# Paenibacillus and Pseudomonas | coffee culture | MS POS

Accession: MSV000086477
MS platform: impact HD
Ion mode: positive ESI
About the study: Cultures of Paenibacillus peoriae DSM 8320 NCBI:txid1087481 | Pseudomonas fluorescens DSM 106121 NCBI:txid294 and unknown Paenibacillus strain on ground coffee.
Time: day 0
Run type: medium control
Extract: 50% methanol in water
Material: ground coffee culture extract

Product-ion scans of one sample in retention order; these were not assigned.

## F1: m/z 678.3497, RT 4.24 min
80.9836 4.6
86.0482 11.4
136.0380 4.4
182.0865 6.0
183.1181 8.5
195.0579 7.1
196.1037 4.4
210.0863 5.4
229.1313 19.4
230.1325 5.3
245.1032 5.2
495.2509 8.9
565.2628 25.7
566.2661 9.4
675.3003 6.0
675.3628 7.8
675.4129 4.5
676.2473 4.7
676.2950 6.7
676.3482 8.5
676.4019 7.9
678.3511 100.0

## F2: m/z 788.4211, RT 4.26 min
86.0474 3.8
136.0378 1.5
195.0586 1.7
228.1499 1.4
229.1285 1.5
245.1647 1.1
279.1506 1.5
279.1868 1.2
297.1657 1.4
369.2108 1.3
392.2439 2.2
476.2682 1.2
505.3327 1.8
717.3821 10.8
718.3903 3.9
785.2922 1.6
785.3579 1.8
785.4703 1.8
786.3588 2.5
786.3983 2.4
786.4652 2.2
788.4221 100.0

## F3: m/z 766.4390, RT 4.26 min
86.0479 71.2
120.0392 15.3
199.1545 16.7
211.1161 13.6
227.1488 18.1
229.1308 23.4
255.1128 33.5
282.1623 54.9
286.1217 14.6
340.2077 21.1
353.2066 17.1
368.2070 100.0
369.2098 24.5
399.2116 46.6
405.2422 15.0
481.2978 22.7
512.3035 55.6
513.3127 19.2
763.3455 14.0
763.4216 16.9
764.3477 20.0
764.3988 21.5

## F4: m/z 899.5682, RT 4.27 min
86.0482 16.2
155.0475 5.8
216.0755 11.3
241.1325 11.2
320.1451 40.5
321.1484 8.0
326.2314 13.0
354.2261 100.0
355.2297 20.3
397.1753 7.1
433.2389 7.0
467.3172 95.4
468.2172 13.7
468.3197 27.7
469.3189 5.3
580.4072 25.2
581.2974 6.6
581.4097 10.5
652.3383 7.7
896.5175 5.7
897.3981 6.1
897.4904 8.1

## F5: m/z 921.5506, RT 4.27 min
86.0478 4.2
229.1298 4.4
267.1850 4.9
272.1364 4.1
309.1660 5.5
321.1525 2.9
354.2216 3.6
355.2324 4.0
408.2452 3.6
467.3134 3.4
475.2532 3.9
491.2809 7.6
509.2867 5.2
590.3530 5.4
608.3683 2.9
679.4068 4.7
774.4753 6.7
775.4784 3.8
918.5134 9.1
919.4206 4.0
919.5056 13.3
921.5498 100.0

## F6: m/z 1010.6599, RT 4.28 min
158.0824 29.9
394.2240 32.9
396.2407 49.2
483.2775 25.0
485.2918 42.4
493.2950 20.2
495.3125 60.4
576.3362 32.5
578.3519 41.4
596.3650 72.9
597.3716 22.8
598.3783 23.0
657.3981 25.9
675.4145 33.5
677.4233 72.4
678.4272 30.2
695.4400 33.1
766.4765 100.0
767.4802 41.5
879.5630 23.0
1007.5868 30.0
1008.5794 24.2

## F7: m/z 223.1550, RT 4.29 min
83.0109 12.7
110.0040 8.0
111.0120 100.0
112.0147 6.2
124.0226 7.6
137.0328 7.2
138.0408 12.7
147.0532 4.2
153.0671 60.6
180.0938 11.7
181.1034 16.5
223.1552 33.6

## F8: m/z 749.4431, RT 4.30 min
86.0477 4.5
95.9972 3.1
120.0411 4.0
173.0619 2.9
207.1224 4.3
229.1296 2.8
235.1200 25.0
236.1238 4.1
324.2107 4.4
352.2088 9.3
437.2592 3.0
465.3032 4.6
506.2891 5.0
636.3574 13.3
637.3710 2.7
746.3066 3.2
746.3696 3.8
746.4106 2.9
747.3060 4.1
747.3874 5.2
747.4613 6.9
749.4448 100.0

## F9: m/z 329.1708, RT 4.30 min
93.0224 8.2
105.0254 8.0
122.0234 10.5
126.9993 19.8
130.0279 7.9
136.0735 12.7
137.0266 8.9
138.0897 7.7
144.0440 8.0
152.0594 24.6
153.0622 10.2
172.0835 8.4
181.1031 100.0
182.1036 18.4
199.0589 7.9
215.0769 7.6
226.0988 10.3
242.0962 8.1
268.0773 8.2
327.1308 11.3
327.1543 12.8
329.1675 22.4

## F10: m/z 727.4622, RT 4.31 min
72.0284 19.5
86.0473 27.0
157.0991 16.6
183.0833 20.5
245.1627 24.5
254.1289 18.9
295.1483 28.8
297.1632 100.0
298.1670 21.8
313.1599 58.7
394.2236 73.2
395.2251 18.1
396.2416 78.8
397.2456 20.7
412.2346 83.4
413.2317 20.1
467.2837 49.2
468.2779 17.2
483.2753 95.0
484.2806 26.7
596.3643 16.4
725.3703 17.0

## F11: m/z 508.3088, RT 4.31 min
86.0474 23.5
120.0391 11.6
150.0552 13.1
158.0858 20.5
178.0560 18.0
195.0586 82.6
208.1172 16.6
221.1396 14.5
236.1161 79.2
237.1168 14.6
237.1355 27.1
249.1363 21.5
264.1126 19.7
265.1269 13.0
277.1353 11.5
321.2132 11.5
349.2094 100.0
350.2151 13.5
505.2884 13.0
506.2176 16.8
506.2872 11.6
508.3072 53.4

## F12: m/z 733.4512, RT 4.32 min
86.0472 2.4
120.0381 2.2
211.1156 1.7
229.1316 2.2
303.1507 1.5
321.1673 1.6
335.2069 1.6
420.2401 1.7
491.2808 1.9
507.2755 2.1
574.3558 1.7
620.3621 16.0
621.3677 2.9
622.3757 2.0
730.2975 1.9
730.3751 1.8
730.4869 3.5
731.3007 2.0
731.3854 2.5
731.4472 2.2
731.4932 2.5
733.4512 100.0

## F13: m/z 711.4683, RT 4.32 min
86.0481 8.5
120.0404 7.6
183.0820 12.9
186.1165 13.7
214.1188 7.7
245.1614 8.3
254.1284 12.0
277.1409 9.5
281.1664 7.0
297.1625 100.0
298.1659 19.9
299.1798 7.4
335.2045 7.2
368.2428 30.0
380.2458 6.9
396.2391 47.5
397.2420 11.1
398.2554 7.0
467.2781 36.7
468.2841 9.6
600.3359 14.2
708.3760 7.1

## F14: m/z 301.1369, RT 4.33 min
91.0069 7.0
118.0245 18.8
187.0567 100.0
188.0596 12.5
301.1361 21.8

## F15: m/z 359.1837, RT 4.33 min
121.0602 6.2
138.0901 100.0
139.0934 10.4
172.0795 5.7
285.1780 13.8
331.1868 56.0
332.1897 15.5

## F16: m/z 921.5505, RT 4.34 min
211.1908 7.6
223.1914 4.0
267.1861 24.6
268.1880 3.6
309.1642 4.0
320.1455 8.6
380.2776 2.6
408.2374 3.4
412.2369 3.9
433.2382 2.9
468.3171 2.5
483.2748 5.2
491.2778 3.0
493.3690 6.7
590.3503 3.9
606.4614 5.1
607.3055 3.0
612.3378 3.6
774.4704 4.1
918.5134 3.0
919.5048 3.1
921.5507 100.0

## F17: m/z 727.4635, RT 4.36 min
72.0285 14.2
86.0478 4.4
157.0990 10.6
171.0797 4.7
185.0983 10.0
245.1633 9.3
295.1469 23.9
296.1513 4.1
313.1591 49.3
314.1626 8.5
366.2266 4.8
384.2381 13.5
394.2231 65.5
395.2268 14.6
412.2350 100.0
413.2383 23.3
483.2759 77.7
484.2786 22.3
596.3643 6.5

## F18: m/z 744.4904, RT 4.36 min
72.0281 8.4
86.0485 5.8
157.0997 6.3
185.0982 9.8
245.1641 9.6
295.1470 14.5
313.1595 35.2
314.1617 5.8
366.2278 5.1
384.2390 12.3
394.2229 54.8
395.2263 12.3
412.2356 98.7
413.2377 22.7
483.2762 100.0
484.2798 24.1
523.2724 5.3
590.3489 5.1
596.3659 14.8
597.3711 6.2
636.3584 36.7
705.4206 5.3

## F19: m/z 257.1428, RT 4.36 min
79.0046 14.1
96.9929 8.2
103.0086 10.7
105.0254 100.0
106.0277 15.6
108.9975 11.4
109.0326 9.3
123.0151 18.3
124.0226 42.7
137.0339 37.9
138.0399 10.7
153.0673 98.4
154.0705 15.5
174.0580 6.9
187.0582 19.0
212.0427 6.3
213.0511 8.8
228.1023 13.0
229.1060 7.2
240.0690 6.3
255.0848 6.0
257.1427 53.2

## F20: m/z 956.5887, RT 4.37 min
269.1666 2.1
297.1656 3.9
320.1435 7.3
338.1897 2.4
339.2026 2.1
352.2481 2.6
410.2548 7.5
412.2682 2.0
437.2631 2.4
465.3386 2.6
520.3041 2.3
521.3086 2.9
523.3447 7.4
524.3469 2.5
620.3843 2.3
636.4371 4.0
646.3834 3.4
843.4980 3.1
952.5682 7.5
953.5665 6.4
954.5405 4.2
956.5896 100.0

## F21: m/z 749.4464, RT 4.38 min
235.1175 1.1
413.2371 0.7
437.2642 0.9
484.2770 0.7
485.2826 0.7
523.2701 2.5
524.2755 0.7
590.3489 1.9
592.3335 1.2
618.3455 1.2
636.3586 15.8
637.3622 4.5
638.3634 1.4
705.4150 1.8
706.4213 0.8
731.4351 1.2
746.4645 0.9
747.4513 0.9
749.4471 100.0

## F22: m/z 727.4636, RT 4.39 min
72.0285 13.1
74.0080 4.1
86.0484 7.8
157.0995 11.4
185.0986 7.8
245.1623 8.6
295.1471 24.9
313.1595 47.4
314.1616 7.7
366.2262 6.2
384.2382 15.2
388.2107 6.4
394.2232 63.5
395.2257 16.5
412.2349 100.0
413.2384 24.0
414.2396 5.3
416.2090 5.2
483.2762 80.9
484.2787 23.7
487.2493 5.2
596.3671 6.1

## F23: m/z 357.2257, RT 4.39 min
85.0157 9.9
86.0481 100.0
87.0501 5.2
95.0019 4.7
132.0636 31.8
133.0644 6.4
138.0914 33.1
162.0942 7.3
172.0824 8.5
198.1197 20.9
285.1825 5.8
311.1563 4.9
331.1906 12.7
355.1365 7.1
355.1700 6.3

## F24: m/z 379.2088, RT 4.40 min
95.0036 22.2
95.9994 13.5
108.0372 12.1
111.0103 17.2
136.0366 23.0
150.0932 12.7
153.0659 28.8
195.0616 15.1
209.1003 13.6
221.1374 28.8
266.1154 78.5
275.1406 13.5
293.1798 14.8
294.1690 15.1
298.0858 15.7
302.1708 21.5
303.1696 20.6
376.2466 30.3
377.1401 15.5
377.1942 13.6
377.2501 52.5
379.2092 100.0

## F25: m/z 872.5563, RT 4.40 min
86.0479 12.5
155.0474 5.1
214.1174 6.4
227.1515 5.6
319.1606 4.3
320.1445 50.2
321.1475 9.2
327.2122 100.0
328.2154 18.0
433.2374 8.5
440.3035 93.4
441.3079 23.4
553.3929 20.9
554.3972 8.1

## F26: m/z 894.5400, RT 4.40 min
86.0478 1.2
120.0399 0.9
320.1450 2.3
321.1508 0.8
327.2117 2.7
328.2148 1.6
354.2253 1.6
440.3055 1.3
441.3076 1.3
442.3073 0.9
465.2638 1.1
467.3150 1.5
554.3942 0.8
564.3331 1.0
575.3394 1.1
747.4679 5.1
748.4736 2.4
749.4731 0.8
891.5052 0.8
892.4568 0.8
892.5309 1.5
894.5399 100.0

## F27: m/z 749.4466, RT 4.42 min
235.1222 0.7
319.1520 0.9
350.2314 0.9
398.2310 0.8
413.2421 1.0
484.2780 0.7
523.2721 2.6
590.3525 1.9
591.3492 0.8
592.3228 0.9
618.3415 1.5
636.3590 15.6
637.3603 4.8
638.3656 1.0
640.3306 0.9
705.4215 2.1
706.4218 0.7
731.4391 1.1
746.4681 1.1
747.3873 0.7
747.4532 0.9
749.4470 100.0

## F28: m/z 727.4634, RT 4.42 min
72.0286 13.9
86.0485 6.6
157.0995 10.7
185.0988 12.3
245.1641 9.4
285.1626 4.7
295.1471 20.5
313.1590 44.5
314.1635 8.7
316.2057 4.5
366.2267 6.4
384.2372 13.1
388.2123 5.1
394.2242 56.9
395.2274 14.5
412.2351 100.0
413.2397 21.9
414.2370 4.6
416.2077 8.7
483.2765 73.7
484.2787 19.0
596.3640 7.8

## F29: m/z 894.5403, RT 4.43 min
80.9837 2.0
86.0491 2.1
120.0406 2.1
136.0366 2.1
216.0771 2.1
229.1276 2.0
295.1468 2.4
311.1427 2.2
320.1480 3.5
327.2069 2.9
354.2280 4.2
440.2997 2.5
465.2655 3.5
467.3132 2.1
477.2596 2.3
747.4705 4.2
748.4741 2.4
891.4488 2.4
891.5041 2.5
892.3984 2.6
892.5256 6.0
894.5406 100.0

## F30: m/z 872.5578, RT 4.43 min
86.0477 15.6
120.0389 4.2
155.0462 9.5
214.1186 5.9
227.1484 5.8
319.1592 5.5
320.1452 52.8
321.1514 9.6
325.1962 4.2
327.2120 100.0
328.2158 16.9
433.2360 10.7
438.2894 4.7
440.3044 90.6
441.3081 29.0
442.3084 6.1
478.2842 4.1
553.3944 26.4
554.3994 7.5
869.4350 5.7
870.4230 6.2
870.4744 7.0

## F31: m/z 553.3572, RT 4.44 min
86.0479 100.0
95.9965 32.2
116.0290 49.4
120.0375 13.7
130.0251 14.8
136.0376 24.3
137.0222 12.9
166.0542 17.4
168.0730 13.5
195.0581 71.0
198.1214 24.4
215.1108 17.3
235.1214 13.2
279.1501 22.0
309.1572 13.0
339.2137 41.5
340.2184 12.5
550.1913 14.1
550.2335 19.9
550.3100 23.4
551.1898 17.6
551.2830 19.3

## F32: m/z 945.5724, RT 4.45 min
211.1166 0.9
309.1659 0.9
352.2107 0.7
393.2409 1.7
408.2396 1.1
409.2425 0.7
491.2820 1.0
492.2863 1.4
510.2998 0.9
534.3242 1.4
590.3555 1.2
591.3557 1.6
592.3610 0.8
609.3695 0.8
633.4006 0.8
680.4069 1.8
681.4124 0.8
786.4822 0.7
832.4901 2.9
833.4888 1.0
943.4853 0.7
945.5731 100.0

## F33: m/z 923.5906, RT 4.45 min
196.0678 11.1
272.1398 9.5
281.1678 18.4
309.1643 62.3
310.1673 8.3
380.2431 9.2
408.2403 59.6
409.2437 14.4
491.2808 92.0
492.2849 24.8
509.2921 55.3
510.2966 13.0
590.3535 100.0
591.3580 33.7
592.3666 6.1
608.3649 32.8
609.3675 12.9
679.4047 83.3
680.4084 27.1
792.4908 12.5
793.4967 6.3
921.5472 7.7

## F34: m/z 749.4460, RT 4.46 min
636.3610 5.5
745.4520 15.9
746.4550 100.0
747.4583 25.7
749.4472 38.0

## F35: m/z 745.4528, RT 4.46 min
394.2246 0.8
412.2349 1.5
421.2350 0.6
483.2776 1.4
534.3231 0.8
545.3653 1.7
573.3624 0.6
636.3591 0.9
688.4292 1.7
689.4349 0.8
745.4523 100.0

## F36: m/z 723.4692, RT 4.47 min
86.0479 40.7
173.0601 43.6
174.0634 4.6
286.1574 7.9
297.1997 13.4
325.1972 100.0
326.2007 17.2
394.2249 4.7
412.2351 5.6
438.2885 69.8
439.2924 17.3
551.3774 7.7

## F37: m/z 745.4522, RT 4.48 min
86.0480 1.3
95.9983 1.7
229.1297 0.7
245.1651 0.6
295.1468 0.8
313.1584 0.9
394.2232 1.5
412.2357 3.1
421.2360 1.0
483.2759 2.9
484.2819 0.8
534.3229 1.1
545.3654 1.9
546.3669 1.0
636.3596 3.0
688.4293 1.9
689.4347 0.7
742.3373 0.8
742.3846 0.9
743.3326 0.7
743.4363 0.8
745.4514 100.0

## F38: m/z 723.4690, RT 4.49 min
86.0483 44.1
87.0511 4.7
173.0602 46.9
286.1555 7.3
295.1499 5.5
297.2004 18.5
313.1600 8.6
325.1971 100.0
326.1996 19.8
394.2216 9.9
410.2893 4.5
412.2360 16.1
438.2896 69.6
439.2924 17.5
483.2767 12.2
551.3808 7.9

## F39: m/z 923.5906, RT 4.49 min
196.0692 10.0
201.0953 8.1
272.1407 11.4
281.1664 17.6
309.1639 66.8
310.1673 10.0
380.2419 9.3
408.2409 52.0
409.2424 16.2
491.2810 84.1
492.2829 27.1
509.2938 56.4
510.2961 16.1
590.3549 100.0
591.3565 31.0
592.3611 8.0
608.3650 41.4
609.3682 13.2
665.4232 7.2
679.4057 79.0
680.4084 26.6
792.4943 14.3

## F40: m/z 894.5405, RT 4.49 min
86.0477 0.7
239.1519 1.2
320.1426 2.0
321.1493 0.8
327.2123 1.9
328.2173 1.7
352.2454 2.8
412.2318 0.6
433.2368 0.6
440.3051 1.8
441.3082 1.8
465.3372 2.7
466.3365 0.6
483.2744 1.0
554.3994 0.7
578.4279 1.0
747.4670 4.8
748.4710 2.1
749.4713 0.7
891.5217 0.6
892.5198 1.2
894.5401 100.0

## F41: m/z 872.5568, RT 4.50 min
86.0477 12.0
155.0476 5.2
214.1173 7.4
320.1449 45.9
321.1475 7.5
327.2129 100.0
328.2159 18.3
433.2370 8.2
440.3045 85.4
441.3077 21.7
553.3939 23.1
554.3986 5.4

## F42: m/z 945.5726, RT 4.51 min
86.0481 1.0
309.1639 1.2
310.1664 0.8
320.1466 0.7
393.2408 1.0
408.2395 0.9
409.2446 0.7
491.2808 1.0
492.2866 1.1
510.2926 0.7
517.3342 1.0
590.3544 0.8
591.3581 1.7
592.3614 0.8
630.4222 1.3
679.4016 0.7
680.4088 1.3
832.4869 3.5
833.4902 1.0
942.5213 0.7
943.5531 0.9
945.5732 100.0

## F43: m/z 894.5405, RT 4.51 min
86.0469 1.3
239.1517 2.7
320.1430 3.0
321.1485 1.9
327.2128 2.8
328.2176 1.2
352.2464 6.3
353.2502 1.9
433.2376 1.2
437.1862 1.3
440.3011 1.4
465.3348 6.3
466.3359 1.6
483.2767 2.1
578.4277 2.2
583.3080 1.3
584.3467 1.2
747.4692 5.4
748.4676 2.9
891.5066 1.2
892.5272 5.1
894.5406 100.0

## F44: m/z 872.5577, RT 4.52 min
86.0481 13.1
155.0464 7.1
214.1162 7.5
320.1454 46.4
321.1480 10.0
325.1986 5.5
327.2130 100.0
328.2165 18.5
433.2356 8.9
438.2840 4.7
440.3045 77.4
441.3069 19.9
553.3929 18.8
554.3968 6.1

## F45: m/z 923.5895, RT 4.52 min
272.1419 14.6
281.1674 16.5
295.1847 15.0
309.1645 66.6
310.1655 17.0
394.2603 22.1
408.2395 57.9
409.2431 15.7
477.3011 18.6
491.2820 91.3
492.2858 25.8
495.3141 14.6
509.2930 57.1
510.2928 16.6
576.3743 37.1
590.3548 100.0
591.3585 33.8
608.3636 34.4
609.3649 14.5
665.4249 38.7
679.4060 70.7
680.4094 29.8

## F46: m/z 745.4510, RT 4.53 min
86.0480 1.7
95.9987 1.4
119.0447 4.1
135.0422 1.8
173.0611 2.8
195.0570 3.2
235.1195 9.7
281.1216 1.5
337.2192 7.1
348.2141 6.8
349.2192 1.8
415.2039 5.8
416.2066 1.6
432.2330 1.5
437.1856 25.0
461.3068 4.1
462.3040 1.7
483.2723 1.4
636.3609 1.4
688.4292 1.4
742.3633 1.8
745.4524 100.0

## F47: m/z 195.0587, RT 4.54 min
83.0112 4.8
110.0281 20.8
123.0021 10.8
138.0285 100.0
139.0318 5.9
195.0592 30.8

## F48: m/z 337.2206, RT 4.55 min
93.0207 3.7
150.0912 8.5
152.1086 5.2
180.1028 3.9
187.0592 4.6
193.0727 3.9
198.0609 5.4
201.0729 4.2
228.0717 3.6
241.0786 3.9
256.0885 4.1
257.1113 4.4
265.1047 3.6
280.1109 4.4
281.0856 4.3
292.1117 5.2
295.0812 4.3
308.1089 7.6
309.2012 18.3
335.1266 8.7
335.2121 5.7
337.2209 100.0

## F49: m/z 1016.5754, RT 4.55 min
309.1638 1.0
394.2245 0.9
406.2222 1.4
412.2359 2.0
413.2349 1.3
483.2771 4.2
484.2789 4.3
485.2833 1.2
491.2817 1.7
512.3022 1.0
513.3055 1.3
583.3448 0.9
590.3557 1.6
596.3632 1.2
597.3676 2.2
598.3755 1.0
606.3501 1.2
679.4067 1.4
687.4141 1.4
945.5341 1.3
1014.6234 1.5
1016.5756 100.0

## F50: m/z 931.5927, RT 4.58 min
182.0854 0.6
295.1832 0.8
311.2164 0.7
377.1706 1.3
394.2598 0.8
395.2648 0.6
424.3083 1.1
478.3020 0.8
495.3085 0.5
496.3170 0.8
576.3781 0.6
577.3752 1.1
595.3857 0.5
666.4299 1.1
667.4283 0.6
800.4935 0.6
818.5060 2.4
819.5089 0.9
927.5604 0.6
928.5639 1.3
929.5768 2.8
931.5936 100.0

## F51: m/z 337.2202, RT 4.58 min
80.9846 15.0
150.0932 7.9
152.1089 20.9
175.0449 8.8
220.0894 5.6
222.0794 6.0
225.0766 7.4
226.0674 6.0
228.1124 6.6
242.0906 7.1
265.2073 9.7
266.0957 7.8
269.1025 5.6
289.1182 7.2
293.1464 7.8
295.1003 6.0
309.1984 11.9
311.2198 13.8
335.0977 8.3
335.1638 10.3
335.2018 8.5
337.2201 100.0

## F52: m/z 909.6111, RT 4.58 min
154.0888 7.9
182.0867 48.9
267.1872 8.1
295.1836 84.7
296.1868 14.4
311.2160 14.4
366.2630 10.2
377.1707 11.6
394.2601 72.5
395.2630 14.8
424.3085 13.2
477.3022 79.5
478.3060 18.6
495.3140 49.0
496.3158 12.3
576.3749 100.0
577.3781 29.2
594.3864 35.2
595.3872 10.2
665.4254 80.4
666.4303 28.6
778.5151 15.7

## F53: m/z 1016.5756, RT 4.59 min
309.1649 3.9
394.2571 2.8
408.2404 3.1
483.2767 3.2
484.2804 3.8
491.2775 8.3
495.3058 3.5
570.3242 2.5
576.3800 3.0
583.3469 2.7
584.3392 2.6
590.3557 8.3
591.3577 2.7
594.3853 3.3
608.3696 2.5
665.4264 5.8
679.4056 5.0
687.4068 2.5
1012.6171 3.2
1013.5827 4.4
1014.6291 4.7
1016.5761 100.0

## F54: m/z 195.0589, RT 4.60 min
83.0111 5.5
110.0281 22.1
123.0022 12.0
138.0286 100.0
139.0315 6.3
195.0590 29.7

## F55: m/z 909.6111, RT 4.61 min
154.0874 9.0
182.0868 44.5
267.1863 7.7
272.1396 7.7
295.1836 79.9
296.1871 13.7
366.2626 12.6
371.2170 7.6
394.2596 68.3
395.2630 14.6
477.3020 83.3
478.3055 23.1
495.3127 50.3
496.3175 13.1
576.3749 100.0
577.3785 35.0
594.3849 37.1
595.3890 11.1
665.4262 84.1
666.4288 31.1
667.4310 7.4
778.5126 17.2

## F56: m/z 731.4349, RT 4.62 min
437.2678 1.2
505.2587 2.6
520.3077 1.0
572.3383 2.0
573.3412 0.7
600.3380 0.7
618.3477 14.9
619.3502 4.8
620.3534 1.1
731.4357 100.0

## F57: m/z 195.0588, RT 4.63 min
83.0111 5.7
108.9960 4.3
110.0284 19.8
123.0022 11.9
138.0285 100.0
139.0314 5.5
195.0590 30.5

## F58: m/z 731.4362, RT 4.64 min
437.2651 1.7
505.2600 2.5
520.3054 1.3
572.3381 2.3
600.3361 1.1
618.3483 17.8
619.3486 5.3
620.3533 1.3
731.4357 100.0

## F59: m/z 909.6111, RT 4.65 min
154.0882 7.7
182.0871 50.7
267.1864 7.1
272.1404 8.9
295.1841 88.4
296.1877 13.0
366.2632 10.5
371.2168 7.8
394.2599 72.6
395.2623 17.4
477.3023 79.9
478.3047 24.4
495.3126 52.7
496.3167 15.0
576.3747 100.0
577.3784 33.0
594.3858 40.9
595.3899 12.3
665.4261 86.8
666.4288 31.7
778.5138 17.2
779.5180 7.3

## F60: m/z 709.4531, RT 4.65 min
72.0286 17.7
86.0474 4.4
157.0990 11.1
171.0785 4.4
183.0820 10.0
185.0992 9.7
245.1632 6.3
254.1281 5.2
295.1466 77.1
296.1502 13.5
366.2271 9.8
394.2229 100.0
395.2259 26.0
465.2657 44.1
466.2697 10.7
578.3547 5.6
